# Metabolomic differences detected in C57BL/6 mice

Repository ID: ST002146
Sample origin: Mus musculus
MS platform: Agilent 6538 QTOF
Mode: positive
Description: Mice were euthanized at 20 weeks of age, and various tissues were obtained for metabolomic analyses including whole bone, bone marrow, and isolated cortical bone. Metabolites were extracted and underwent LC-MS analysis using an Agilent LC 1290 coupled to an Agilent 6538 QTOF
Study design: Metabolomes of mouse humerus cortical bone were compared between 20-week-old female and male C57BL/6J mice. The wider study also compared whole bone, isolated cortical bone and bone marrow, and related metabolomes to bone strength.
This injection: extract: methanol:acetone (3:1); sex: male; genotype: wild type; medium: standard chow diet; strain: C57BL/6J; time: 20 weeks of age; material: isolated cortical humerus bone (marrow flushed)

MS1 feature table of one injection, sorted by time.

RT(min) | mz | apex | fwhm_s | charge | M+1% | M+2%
2.96 | 633.315 | 2.0e3 | 23 | - | - | -
2.96 | 353.217 | 1.8e3 | 30 | - | - | -
2.96 | 427.357 | 1.2e3 | 14 | - | - | -
2.98 | 139.100 | 9.4e3 | 15 | - | - | -
2.98 | 116.106 | 5.0e3 | 14 | - | - | -
2.98 | 567.799 | 4.1e3 | 19 | 2 | 66 | -
2.98 | 493.198 | 4.0e3 | 11 | - | - | -
2.98 | 301.140 | 3.1e3 | 45 | - | - | -
2.98 | 402.096 | 3.1e3 | 11 | - | - | -
2.98 | 428.371 | 2.6e3 | 27 | - | - | -
2.98 | 294.932 | 2.2e3 | 5 | - | - | -
2.98 | 614.362 | 1.8e3 | 5 | - | - | -
2.98 | 593.356 | 1.4e3 | 18 | - | - | -
2.98 | 585.866 | 1.4e3 | 8 | - | - | -
3.01 | 508.774 | 9.1e3 | 15 | - | - | -
3.01 | 477.226 | 7.7e3 | 8 | - | - | -
3.01 | 385.171 | 7.2e3 | 8 | - | - | -
3.01 | 401.148 | 3.5e3 | 5 | - | - | -
3.01 | 151.121 | 3.4e3 | 31 | - | - | -
3.01 | 576.877 | 3.0e3 | 11 | - | - | -
3.01 | 649.291 | 1.9e3 | 18 | - | - | -
3.01 | 161.106 | 1.8e3 | 14 | - | - | -
3.01 | 493.306 | 1.5e3 | 22 | - | - | -
3.01 | 259.114 | 1.3e3 | 29 | - | - | -
3.01 | 534.138 | 1.3e3 | 11 | - | - | -
3.03 | 260.050 | 9.2e3 | 16 | - | - | -
3.03 | 324.241 | 4.3e3 | 20 | - | - | -
3.03 | 507.128 | 3.6e3 | 8 | - | - | -
3.03 | 169.032 | 3.4e3 | 27 | - | - | -
3.03 | 338.958 | 3.3e3 | 19 | - | - | -
3.03 | 570.853 | 3.3e3 | 11 | 2 | 66 | -
3.03 | 178.117 | 2.7e3 | 16 | - | - | -
3.03 | 562.360 | 2.5e3 | 12 | - | - | -
3.05 | 343.126 | 7.3e3 | 18 | - | - | -
3.05 | 643.288 | 5.0e3 | 23 | - | - | -
3.05 | 584.369 | 4.5e3 | 8 | 2 | 74 | -
3.05 | 425.131 | 4.2e3 | 8 | - | - | -
3.05 | 550.326 | 3.9e3 | 18 | - | - | -
3.05 | 478.313 | 3.3e3 | 15 | - | - | -
3.05 | 548.850 | 3.1e3 | 11 | - | - | -
